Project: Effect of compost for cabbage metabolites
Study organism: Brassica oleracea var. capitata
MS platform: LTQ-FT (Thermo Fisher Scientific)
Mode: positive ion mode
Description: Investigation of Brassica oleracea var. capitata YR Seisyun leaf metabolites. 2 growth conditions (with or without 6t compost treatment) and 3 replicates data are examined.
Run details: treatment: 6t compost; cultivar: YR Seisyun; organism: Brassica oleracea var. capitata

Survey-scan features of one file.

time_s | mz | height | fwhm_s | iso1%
1062 | 304.646 | 6.9e3 | 28 | -
1064 | 399.164 | 4.6e4 | 6 | -
1064 | 811.401 | 1.8e4 | 63 | -
1064 | 199.029 | 9.8e3 | 30 | -
1064 | 235.173 | 6.6e3 | 123 | -
1066 | 541.281 | 1.5e4 | 67 | -
1066 | 308.000 | 1.2e4 | 41 | -
1066 | 189.016 | 7.6e3 | 38 | -
1066 | 811.879 | 6.8e3 | 74 | -
1068 | 239.212 | 7.4e3 | 50 | -
1070 | 224.185 | 1.9e4 | 53 | -
1070 | 812.419 | 1.1e4 | 11 | -
1070 | 811.900 | 8.0e3 | 30 | -
1073 | 1118.764 | 1.1e4 | 20 | -
1075 | 470.357 | 2.4e4 | 43 | -
1075 | 610.210 | 1.3e4 | 80 | -
1075 | 405.196 | 1.2e4 | 63 | -
1075 | 1121.730 | 1.1e4 | 39 | -
1077 | 1146.753 | 2.9e4 | 36 | 73
1077 | 294.264 | 1.2e4 | 83 | -
1077 | 189.017 | 1.0e4 | 63 | -
1079 | 117.590 | 8.5e3 | 17 | -
1086 | 726.359 | 7.7e3 | 13 | -
1088 | 834.407 | 1.1e4 | 30 | -
1088 | 117.590 | 7.1e3 | 41 | -
1090 | 1102.617 | 7.2e3 | 18 | -
1092 | 404.155 | 3.8e4 | 8 | -
1092 | 386.047 | 3.1e4 | 10 | -
1092 | 386.041 | 2.6e4 | 10 | -
1092 | 610.273 | 1.6e4 | 52 | -
1092 | 812.419 | 1.1e4 | 69 | -
1094 | 382.029 | 1.6e4 | 31 | -
1094 | 379.029 | 9.7e3 | 78 | -
1096 | 493.117 | 1.4e4 | 9 | -
1096 | 1119.648 | 9.9e3 | 63 | -
1098 | 495.114 | 1.4e4 | 14 | -
1101 | 947.379 | 2.0e4 | 10 | -
1101 | 249.206 | 1.7e4 | 27 | -
1101 | 224.185 | 1.4e4 | 22 | -
1101 | 308.000 | 1.1e4 | 18 | -
1101 | 355.094 | 1.1e4 | 16 | -
1103 | 339.111 | 2.8e4 | 8 | -
1103 | 355.099 | 2.0e4 | 18 | -
1105 | 551.852 | 1.8e4 | 103 | -
1105 | 188.016 | 1.5e4 | 78 | -
1105 | 142.097 | 7.0e3 | 28 | -
1106 | 1139.651 | 1.4e4 | 63 | -
1106 | 189.018 | 1.0e4 | 63 | -
1108 | 382.029 | 1.9e4 | 21 | -
1108 | 159.076 | 1.1e4 | 7 | -
1108 | 199.029 | 9.7e3 | 65 | -
1108 | 324.207 | 9.2e3 | 41 | -
1110 | 611.264 | 6.8e3 | 84 | -
1111 | 198.185 | 1.2e4 | 24 | -
1111 | 611.277 | 7.5e3 | 20 | -
1114 | 406.164 | 1.9e4 | 28 | -
1114 | 1102.622 | 6.7e3 | 83 | -
1116 | 316.211 | 1.4e4 | 8 | -
1116 | 224.185 | 1.3e4 | 16 | -
1116 | 391.284 | 1.1e4 | 35 | -
1116 | 1118.764 | 6.8e3 | 15 | -
1118 | 559.363 | 6.7e3 | 15 | -
1122 | 974.176 | 4.6e4 | 9 | -
1122 | 1087.352 | 3.3e4 | 9 | 68
1122 | 249.206 | 1.5e4 | 38 | -
1122 | 1049.452 | 1.2e4 | 9 | 175
1124 | 574.024 | 1.5e4 | 9 | -
1124 | 399.131 | 1.3e4 | 9 | -
1124 | 223.464 | 6.7e3 | 19 | -
1129 | 188.016 | 1.6e4 | 37 | -
1129 | 188.019 | 1.5e4 | 43 | -
1129 | 378.017 | 7.0e3 | 30 | -
1131 | 294.263 | 1.6e4 | 33 | -
1133 | 387.127 | 3.4e4 | 6 | -
1133 | 369.115 | 2.1e4 | 13 | -
1133 | 610.304 | 8.3e3 | 97 | -
1135 | 224.185 | 1.5e4 | 28 | -
1135 | 1123.597 | 7.3e3 | 65 | -
1137 | 266.233 | 2.7e4 | 11 | -
1137 | 369.109 | 1.3e4 | 11 | -
1137 | 387.120 | 7.5e3 | 9 | -
1140 | 487.192 | 3.0e4 | 7 | -
1142 | 332.171 | 3.4e4 | 6 | -
1142 | 551.351 | 2.8e4 | 30 | -
1142 | 189.017 | 1.1e4 | 39 | -
1145 | 308.000 | 1.1e4 | 79 | -
1145 | 380.039 | 1.1e4 | 15 | -
1146 | 382.029 | 2.0e4 | 23 | -
1146 | 610.273 | 1.6e4 | 46 | -
1149 | 249.206 | 1.2e4 | 19 | -
1151 | 304.636 | 1.1e4 | 80 | -
1154 | 432.280 | 2.6e4 | 9 | -
1154 | 469.339 | 9.1e3 | 101 | -
1154 | 469.347 | 8.1e3 | 17 | -
1154 | 810.954 | 7.8e3 | 60 | -
1156 | 834.407 | 1.1e4 | 23 | -
1158 | 570.217 | 4.5e4 | 13 | -
1158 | 294.263 | 1.2e4 | 31 | -
1158 | 117.590 | 9.6e3 | 21 | -
1160 | 404.160 | 2.8e4 | 11 | -
1160 | 995.401 | 2.7e4 | 10 | 57
1160 | 790.261 | 1.8e4 | 10 | -
1160 | 249.206 | 1.6e4 | 43 | -
1160 | 225.075 | 1.5e4 | 10 | -
1160 | 541.281 | 1.3e4 | 24 | -
1160 | 266.102 | 1.1e4 | 8 | -
1160 | 810.452 | 1.0e4 | 145 | -
1160 | 143.118 | 7.9e3 | 8 | -
1160 | 223.461 | 7.6e3 | 23 | -
1160 | 559.863 | 7.5e3 | 26 | -
1161 | 404.144 | 4.5e4 | 10 | -
1161 | 1003.475 | 2.7e4 | 8 | 116
1161 | 790.237 | 2.6e4 | 8 | -
1161 | 387.128 | 2.2e4 | 13 | -
1161 | 1123.597 | 8.3e3 | 39 | -
1163 | 224.185 | 1.4e4 | 26 | -
1163 | 142.097 | 9.3e3 | 60 | -
1163 | 223.464 | 8.0e3 | 15 | -
1168 | 387.197 | 3.2e4 | 9 | -
1171 | 1495.840 | 1.5e4 | 276 | -
1171 | 142.097 | 1.0e4 | 40 | -
1173 | 266.232 | 4.3e4 | 191 | -
1173 | 612.289 | 8.4e3 | 20 | -
1175 | 811.902 | 1.1e4 | 105 | -
1175 | 117.590 | 9.7e3 | 27 | -
1175 | 379.029 | 9.6e3 | 34 | -
1175 | 469.347 | 8.4e3 | 21 | -
1177 | 369.111 | 3.9e4 | 9 | -
1177 | 531.170 | 1.9e4 | 7 | -
1177 | 834.406 | 9.0e3 | 9 | -
1177 | 188.021 | 6.9e3 | 26 | -
1179 | 224.185 | 1.6e4 | 25 | -
1182 | 381.035 | 2.3e4 | 9 | -
1182 | 189.018 | 1.0e4 | 61 | -
1184 | 309.997 | 1.2e4 | 43 | -
1184 | 195.087 | 1.0e4 | 68 | -
1186 | 541.281 | 1.3e4 | 20 | -
1186 | 188.021 | 1.0e4 | 100 | -
1186 | 812.419 | 1.0e4 | 47 | -
1186 | 380.040 | 8.4e3 | 45 | -
1188 | 382.029 | 1.9e4 | 44 | -
1188 | 640.286 | 7.3e3 | 37 | -
1188 | 189.019 | 7.0e3 | 18 | -
1190 | 207.159 | 7.5e3 | 15 | -
1192 | 198.185 | 1.1e4 | 21 | -
1195 | 224.185 | 1.5e4 | 9 | -
1197 | 834.906 | 1.0e4 | 13 | -
1197 | 117.590 | 8.3e3 | 17 | -
1197 | 235.173 | 7.6e3 | 23 | -
1199 | 1148.760 | 1.0e4 | 31 | -
1199 | 540.604 | 8.9e3 | 39 | -
1199 | 405.201 | 7.1e3 | 93 | -
1201 | 610.274 | 1.9e4 | 26 | -
1201 | 382.029 | 1.6e4 | 10 | -
1201 | 304.646 | 7.9e3 | 41 | -
1201 | 1118.765 | 7.9e3 | 79 | -
1201 | 811.877 | 7.2e3 | 40 | -
1208 | 199.029 | 1.2e4 | 24 | -
1208 | 195.088 | 7.9e3 | 47 | -
1208 | 611.264 | 6.7e3 | 41 | -
1210 | 224.186 | 1.7e4 | 8 | -
1210 | 223.467 | 7.4e3 | 26 | -
1212 | 376.042 | 3.8e4 | 174 | -
1212 | 339.107 | 3.5e4 | 8 | -
1212 | 382.029 | 1.7e4 | 16 | -
1212 | 819.415 | 7.1e3 | 18 | -
1214 | 381.035 | 3.0e4 | 35 | -
1214 | 308.000 | 1.3e4 | 26 | -
1214 | 143.118 | 1.0e4 | 57 | -
1216 | 294.264 | 1.3e4 | 22 | -
1216 | 610.305 | 8.9e3 | 310 | -
1218 | 612.288 | 9.3e3 | 89 | -
1218 | 810.955 | 7.5e3 | 15 | -
1221 | 540.946 | 4.5e4 | 125 | -
1221 | 188.019 | 1.6e4 | 115 | -
1223 | 381.035 | 2.3e4 | 30 | -
1223 | 495.114 | 2.0e4 | 48 | -
1223 | 224.185 | 1.5e4 | 15 | -
1223 | 1123.597 | 8.4e3 | 24 | -
1225 | 818.395 | 8.3e3 | 13 | -
1225 | 360.150 | 8.1e3 | 43 | -
1227 | 189.017 | 1.0e4 | 44 | -
1227 | 545.944 | 8.0e3 | 16 | -
1227 | 267.236 | 7.6e3 | 31 | -
1229 | 251.084 | 3.4e4 | 9 | -
1229 | 117.590 | 8.1e3 | 35 | -
1229 | 324.207 | 7.8e3 | 80 | -
1231 | 496.105 | 3.7e4 | 9 | -
1231 | 513.131 | 2.2e4 | 11 | -
1234 | 198.185 | 1.0e4 | 47 | -
1236 | 117.589 | 1.2e4 | 82 | -
1236 | 1104.703 | 9.8e3 | 23 | -
1238 | 224.185 | 1.7e4 | 13 | -
1238 | 1148.759 | 8.5e3 | 47 | -
1240 | 607.264 | 1.1e4 | 102 | -
1242 | 380.022 | 2.0e4 | 279 | -
1242 | 810.436 | 1.9e4 | 100 | -
1242 | 380.038 | 1.2e4 | 40 | -
1242 | 142.097 | 1.1e4 | 60 | -
1242 | 834.408 | 9.8e3 | 21 | -
